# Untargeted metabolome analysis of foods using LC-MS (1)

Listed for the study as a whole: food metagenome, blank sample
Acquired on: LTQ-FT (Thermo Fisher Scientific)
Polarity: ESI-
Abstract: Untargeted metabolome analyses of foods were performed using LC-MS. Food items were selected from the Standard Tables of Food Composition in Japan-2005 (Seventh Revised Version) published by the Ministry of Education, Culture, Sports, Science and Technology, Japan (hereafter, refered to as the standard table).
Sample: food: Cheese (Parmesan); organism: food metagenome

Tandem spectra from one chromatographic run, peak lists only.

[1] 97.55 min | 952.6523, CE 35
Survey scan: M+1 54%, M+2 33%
916.5119 100

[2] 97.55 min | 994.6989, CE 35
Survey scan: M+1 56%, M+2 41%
778.6458 4
958.6548 100
959.6943 40

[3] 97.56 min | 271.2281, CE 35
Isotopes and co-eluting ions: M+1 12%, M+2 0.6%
81.0335 6
94.9325 7
120.0665 4
120.9485 21
140.0159 16
166.8064 6
170.8688 3
181.0157 10
181.9154 3
191.0002 6
197.1338 5
198.2117 10
199.2208 7
209.2131 40
213.2595 6
221.2720 8
226.0502 5
227.0933 59
235.0073 9
239.0468 5
252.2192 4
253.2778 100

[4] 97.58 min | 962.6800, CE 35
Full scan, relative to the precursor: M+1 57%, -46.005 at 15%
353.6730 41
463.5685 83
567.3099 27
570.5229 19
586.4719 36
635.4355 29
636.7700 31
638.8091 25
678.6401 14
752.4547 59
767.0497 67
780.9077 42
781.7054 62
798.8423 40
830.8595 100
835.4645 31
858.6092 34
890.3859 34
897.8033 55
915.6569 31
916.6562 16
926.7341 95
942.0402 68
945.0667 88

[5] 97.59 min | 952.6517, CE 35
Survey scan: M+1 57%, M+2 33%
754.6360 3
916.5927 100

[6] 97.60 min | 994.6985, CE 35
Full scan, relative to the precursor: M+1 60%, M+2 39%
958.6423 100
959.6836 40

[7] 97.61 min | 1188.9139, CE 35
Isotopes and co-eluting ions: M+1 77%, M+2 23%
648.3951 16
731.5520 37
916.8418 100
917.5796 39

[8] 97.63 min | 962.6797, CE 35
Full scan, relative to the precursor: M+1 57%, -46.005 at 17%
620.8188 14
635.4343 70
637.8673 64
779.3362 52
780.8747 100
799.7047 54
860.7094 16
894.4831 40
917.7457 22
918.8160 14
943.4012 27

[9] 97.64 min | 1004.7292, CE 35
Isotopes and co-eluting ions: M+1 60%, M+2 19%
644.7335 3
788.6565 3
968.6105 100

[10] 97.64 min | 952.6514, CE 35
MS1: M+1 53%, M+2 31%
736.5759 4
754.5659 4
916.5421 100

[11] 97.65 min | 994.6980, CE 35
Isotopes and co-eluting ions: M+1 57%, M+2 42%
797.6151 3
958.6501 53
959.6021 100
960.6335 31

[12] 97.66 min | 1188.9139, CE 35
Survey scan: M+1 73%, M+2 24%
371.2920 21
729.0537 19
901.0540 56
916.7476 100
971.7383 42
1080.7185 63

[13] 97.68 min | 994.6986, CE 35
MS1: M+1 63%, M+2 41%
958.6210 42
959.6157 100
960.6274 26

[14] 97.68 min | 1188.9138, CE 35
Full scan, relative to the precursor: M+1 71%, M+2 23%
754.4981 100
916.0599 26
916.8893 57
1130.9746 67

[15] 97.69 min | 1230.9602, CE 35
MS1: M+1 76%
555.2748 45
884.1351 72
916.9408 76
958.6853 42
964.6680 38
969.9496 100
987.7845 81
1130.8527 40
1187.8188 50

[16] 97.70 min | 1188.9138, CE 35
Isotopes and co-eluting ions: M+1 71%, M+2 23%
916.6046 100

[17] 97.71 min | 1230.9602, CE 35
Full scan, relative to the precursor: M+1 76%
958.6003 100
1209.1322 3

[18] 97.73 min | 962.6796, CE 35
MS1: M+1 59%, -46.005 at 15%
505.4199 72
587.3674 41
691.7131 100
798.6288 88
917.8539 54
927.3028 16
929.0001 36
944.8428 23
945.6876 26

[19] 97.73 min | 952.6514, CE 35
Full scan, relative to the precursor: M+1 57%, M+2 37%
754.5840 3
916.6049 100
917.5753 36

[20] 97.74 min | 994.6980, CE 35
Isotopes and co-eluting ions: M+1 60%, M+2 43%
796.7706 4
958.6626 60
959.6182 100
960.7124 34

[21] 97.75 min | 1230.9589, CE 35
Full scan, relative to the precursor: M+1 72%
958.6610 100
1060.5679 9
1103.4326 8
1193.8369 19
1212.0999 11
1213.0173 8

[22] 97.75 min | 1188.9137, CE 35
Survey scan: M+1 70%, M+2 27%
916.5760 100

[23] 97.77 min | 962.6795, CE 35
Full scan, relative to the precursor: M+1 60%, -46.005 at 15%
746.7199 47
799.8266 98
869.5980 36
925.4717 58
945.5043 100

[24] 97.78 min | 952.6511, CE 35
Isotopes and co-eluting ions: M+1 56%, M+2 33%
916.6248 100
917.5624 36

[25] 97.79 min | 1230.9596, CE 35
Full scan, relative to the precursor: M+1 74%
692.9271 47
729.8317 12
786.0772 58
814.4843 71
958.6157 61
959.8276 22
1110.9624 100
1211.7393 41

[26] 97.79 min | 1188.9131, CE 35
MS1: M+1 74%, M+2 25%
916.5653 100

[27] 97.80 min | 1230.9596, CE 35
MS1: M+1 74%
958.7070 100

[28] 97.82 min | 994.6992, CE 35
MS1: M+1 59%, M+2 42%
796.6482 3
958.5933 100

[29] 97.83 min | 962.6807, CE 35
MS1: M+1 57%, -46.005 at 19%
495.0505 93
503.2356 57
572.4033 58
636.8974 29
647.4443 41
734.1241 25
873.5339 53
875.8309 28
901.2018 17
905.4601 100
916.9540 15
919.9402 48
925.6741 17
944.2842 37
945.1477 28

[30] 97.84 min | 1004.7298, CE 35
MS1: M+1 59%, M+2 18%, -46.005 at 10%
789.3083 4
810.1531 4
969.5674 100

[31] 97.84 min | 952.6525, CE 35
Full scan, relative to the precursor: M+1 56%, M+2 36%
916.6035 100
917.6636 41

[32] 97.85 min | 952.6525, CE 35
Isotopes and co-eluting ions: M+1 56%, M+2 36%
916.5825 47
917.5937 100
918.6374 26

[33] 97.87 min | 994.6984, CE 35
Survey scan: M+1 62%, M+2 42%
958.5945 100

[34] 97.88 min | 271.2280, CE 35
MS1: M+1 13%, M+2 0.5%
108.8472 7
209.0243 18
211.2455 61
224.2785 7
227.1613 39
228.9286 10
235.2579 19
253.1308 100
253.7771 9

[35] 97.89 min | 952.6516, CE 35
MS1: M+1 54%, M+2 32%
916.6354 65
917.5938 100
918.6787 26

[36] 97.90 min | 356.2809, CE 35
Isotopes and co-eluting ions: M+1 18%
268.2991 12
294.3432 10
312.2880 100

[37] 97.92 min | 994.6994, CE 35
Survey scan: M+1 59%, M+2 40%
778.5009 4
796.6957 3
958.6018 100

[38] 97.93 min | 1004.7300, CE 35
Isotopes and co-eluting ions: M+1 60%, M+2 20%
789.5120 4
807.7484 7
968.8304 16
969.5588 100
986.1660 5

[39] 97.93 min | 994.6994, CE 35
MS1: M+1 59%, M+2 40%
796.6576 4
958.6454 100
959.5957 39

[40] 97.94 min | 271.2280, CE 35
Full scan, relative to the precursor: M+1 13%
108.9574 4
147.0193 6
171.1569 4
209.2199 10
210.8050 4
212.8481 10
223.0492 5
224.1518 5
227.1223 21
241.0253 4
251.0345 11
253.2381 100
255.0637 8
